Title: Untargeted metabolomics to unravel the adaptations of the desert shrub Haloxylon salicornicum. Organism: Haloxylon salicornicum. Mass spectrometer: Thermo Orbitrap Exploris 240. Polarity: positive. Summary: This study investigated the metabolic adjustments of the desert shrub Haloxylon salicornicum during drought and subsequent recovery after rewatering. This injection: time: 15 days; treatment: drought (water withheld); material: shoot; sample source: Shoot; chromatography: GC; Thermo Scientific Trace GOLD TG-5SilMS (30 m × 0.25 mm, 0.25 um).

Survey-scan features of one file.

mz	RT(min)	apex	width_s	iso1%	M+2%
204.100	19.57	1.1e8	2	-	-
204.100	19.64	8.2e7	2	13	6
73.047	19.65	1.5e8	2	0	-
149.045	19.75	2.8e8	3	-	-
217.108	19.75	1.3e8	2	15	-
191.092	19.75	1.2e8	2	12	7
73.047	19.76	7.2e8	3	-	-
147.066	19.76	7.8e7	2	-	-
331.158	19.76	8.1e7	2	28	14
73.047	19.87	1.4e9	1	3	-
147.066	19.87	1.5e8	2	-	-
75.026	19.87	1.4e8	2	3	4
143.052	19.87	1.4e8	2	6	4
189.076	19.87	1.1e8	2	12	8
305.142	19.87	1.0e8	2	-	-
292.134	19.87	1.4e8	2	24	12
375.148	19.87	9.9e7	2	31	13
149.045	19.87	5.6e8	2	-	-
217.108	19.87	4.1e8	2	-	-
103.057	19.87	7.8e7	2	5	4
129.073	19.87	7.7e7	2	5	-
204.100	19.87	3.5e8	2	-	-
91.057	19.87	9.2e7	2	-	-
73.047	19.99	8.2e7	2	-	-
73.047	20.11	1.6e8	5	-	-
57.070	20.11	8.1e7	0	0	-
57.070	20.12	1.4e8	0	5	-
57.070	20.13	1.9e8	1	4	-
71.086	20.13	1.2e8	1	0	-
43.054	20.13	7.9e7	1	4	-
73.047	20.14	1.1e8	0	-	-
73.047	20.17	1.3e8	5	-	-
204.100	20.28	8.1e7	2	13	6
73.047	20.28	1.7e8	2	-	-
73.047	20.34	2.9e8	1	3	4
202.105	20.34	2.6e8	1	14	-
73.047	20.43	2.3e8	1	3	4
149.045	20.43	8.0e7	2	-	-
73.047	20.44	2.3e8	1	3	-
73.047	20.47	1.0e8	1	-	-
73.047	20.54	8.3e7	7	-	-
73.047	20.67	2.0e8	2	0	4
73.047	20.78	9.0e7	0	-	-
73.047	20.80	1.7e8	1	-	-
73.047	20.81	1.3e8	0	-	-
149.045	20.89	1.2e8	2	-	-
73.047	20.89	3.1e8	4	0	4
204.100	20.89	1.9e8	2	9	6
57.070	20.90	9.3e7	0	-	-
57.070	20.91	1.6e8	0	-	-
57.070	20.92	1.8e8	1	4	-
71.086	20.92	1.1e8	2	6	-
43.054	20.92	7.4e7	1	-	-
73.047	20.98	1.4e8	2	-	-
73.047	21.00	1.8e8	1	0	6
73.047	21.00	1.9e8	2	-	-
73.047	21.15	1.4e8	7	-	-
73.047	21.16	1.5e8	3	-	-
73.047	21.25	1.3e8	0	-	-
73.047	21.30	5.3e8	1	-	-
257.066	21.30	1.7e8	2	18	-
185.027	21.31	1.1e8	2	9	1
73.047	21.31	5.7e8	1	3	4
149.045	21.31	1.7e8	3	-	-
361.169	21.31	1.1e8	2	-	-
143.052	21.43	1.8e8	4	5	1
75.026	21.43	9.6e7	2	-	-
45.016	21.43	7.8e7	1	2	-
91.057	21.43	7.5e7	1	-	-
147.066	21.46	1.1e8	4	3	-
362.170	21.46	9.5e7	4	-	-
271.118	21.47	1.2e8	4	-	-
149.045	21.47	4.4e8	4	-	-
74.046	21.47	8.0e7	4	-	-
243.123	21.47	1.8e8	4	19	7
215.074	21.47	1.8e8	4	12	-
217.108	21.47	1.7e8	4	-	-
129.037	21.47	1.3e8	4	4	-
75.026	21.47	9.8e7	2	3	4
73.047	21.47	1.5e9	4	-	-
361.168	21.47	3.1e8	4	-	-
169.068	21.47	2.5e8	4	-	-
45.016	21.47	1.3e8	2	1	4
91.057	21.47	8.8e7	2	5	-
199.042	21.47	5.0e8	4	-	-
73.047	21.48	1.3e9	0	-	-
75.026	21.48	9.2e7	1	-	-
73.047	21.64	3.1e8	6	-	-
204.100	21.64	1.0e8	4	13	6
57.070	21.67	1.1e8	1	-	-
57.070	21.68	1.7e8	1	4	-
71.086	21.68	1.1e8	1	6	-
73.047	21.74	2.7e8	3	-	-
204.100	21.74	1.1e8	2	13	6
437.203	21.90	8.1e7	12	-	-
45.016	21.92	8.1e7	1	-	-
75.026	21.93	8.3e7	1	-	-
73.047	21.93	1.7e9	2	-	-
75.026	21.95	9.3e7	0	-	-
45.016	21.95	1.2e8	2	-	-
75.044	21.97	8.7e7	1	-	-
75.026	21.97	1.1e8	1	-	-
361.168	21.97	8.9e8	11	30	-
271.118	21.97	2.4e8	10	-	-
129.073	21.97	1.0e8	10	-	-
191.092	21.97	1.0e8	10	-	-
73.047	21.98	2.5e9	3	-	-
243.123	21.98	2.9e8	10	-	-
91.057	21.98	1.7e8	10	-	-
363.167	21.98	1.2e8	11	-	-
75.026	21.98	1.2e8	2	-	-
75.044	21.98	9.1e7	1	-	-
169.068	21.98	1.0e9	10	9	1
257.103	21.98	1.2e8	10	-	-
217.108	21.99	3.8e8	11	-	-
155.052	21.99	9.0e7	9	-	-
75.044	22.00	9.0e7	1	-	-
75.044	22.01	9.0e7	1	-	-
75.026	22.01	1.2e8	0	-	-
75.026	22.01	1.2e8	1	-	-
74.050	22.01	8.7e7	10	-	-
151.024	22.02	9.0e7	10	-	-
75.044	22.02	9.2e7	1	4	8
75.026	22.03	1.2e8	0	3	-
75.026	22.03	1.2e8	1	-	-
147.066	22.04	1.9e8	10	-	-
45.016	22.04	1.7e8	6	-	-
74.046	22.04	1.3e8	10	5	-
75.044	22.04	8.8e7	1	-	-
73.047	22.05	2.6e9	5	-	-
143.052	22.05	7.6e7	10	-	-
149.045	22.05	7.2e8	10	-	-
129.037	22.05	1.8e8	10	-	-
75.026	22.05	1.2e8	1	-	-
73.047	22.18	1.9e8	3	-	-
204.100	22.31	1.4e8	2	13	6
73.047	22.31	4.6e8	2	-	-
149.045	22.31	1.5e8	3	-	-
71.086	22.44	9.6e7	2	0	-
57.070	22.44	1.5e8	2	4	-
73.047	22.61	5.7e8	1	3	3
149.045	22.61	1.9e8	3	-	-
361.169	22.61	1.6e8	2	29	13
204.100	22.61	2.1e8	2	11	6
217.108	22.61	8.2e7	2	-	-
73.047	22.70	1.8e8	2	-	-
73.047	22.76	1.8e8	2	-	-
204.100	22.85	1.9e8	2	13	6
73.047	22.86	5.6e8	2	3	-
149.045	22.86	1.8e8	3	-	-
217.108	22.86	7.9e7	2	14	-
169.068	22.86	8.1e7	2	8	1
361.168	22.86	1.5e8	2	28	13
73.047	22.96	3.1e8	1	-	-
73.047	22.97	3.2e8	1	-	-
73.047	23.02	1.9e8	2	-	-
73.047	23.03	2.4e8	1	-	-
73.047	23.03	2.4e8	0	-	-
57.070	23.13	1.5e8	1	4	-
71.086	23.13	9.9e7	1	6	-
57.070	23.14	8.6e7	1	-	-
73.047	23.23	3.4e8	2	0	4
149.045	23.23	9.8e7	3	-	-
204.100	23.24	8.2e7	2	-	-
73.047	23.41	1.3e8	0	-	-
73.047	23.45	1.9e8	3	-	-
73.047	23.46	2.0e8	1	-	-
73.047	23.57	4.2e8	3	3	3
149.045	23.57	1.3e8	4	-	-
204.100	23.57	1.3e8	4	-	-
73.047	23.69	8.3e7	1	-	-
73.047	23.71	1.2e8	1	-	-
73.047	23.72	1.4e8	1	-	-
73.047	23.78	1.0e8	10	-	-
57.070	23.80	8.8e7	1	-	-
57.070	23.81	1.2e8	1	0	-
71.086	23.81	7.7e7	2	6	-
73.047	24.02	2.1e8	4	-	-
297.134	24.04	1.3e8	2	24	7
73.047	24.41	9.8e7	7	-	-
73.047	24.42	1.0e8	1	-	-
57.070	24.48	1.1e8	2	5	-
73.047	24.49	1.9e8	4	3	4
73.047	24.99	9.3e8	1	-	-
73.047	25.00	1.3e9	2	3	4
149.045	25.00	3.4e8	2	-	-
337.092	25.00	7.5e8	2	26	9
352.116	25.00	1.9e8	2	37	9
243.123	25.00	1.1e8	2	19	7
217.108	25.00	1.0e8	2	15	-
361.168	25.00	1.5e8	2	31	-
169.068	25.00	1.5e8	2	9	-
129.037	25.01	1.0e8	2	-	-
147.066	25.01	9.3e7	2	-	-
75.026	25.01	7.4e7	1	-	-
57.070	25.11	7.7e7	1	-	-
73.047	25.32	1.0e8	2	-	-
73.047	26.82	8.4e7	2	-	-
73.047	26.83	8.7e7	1	-	-
73.047	26.85	8.2e7	0	-	-
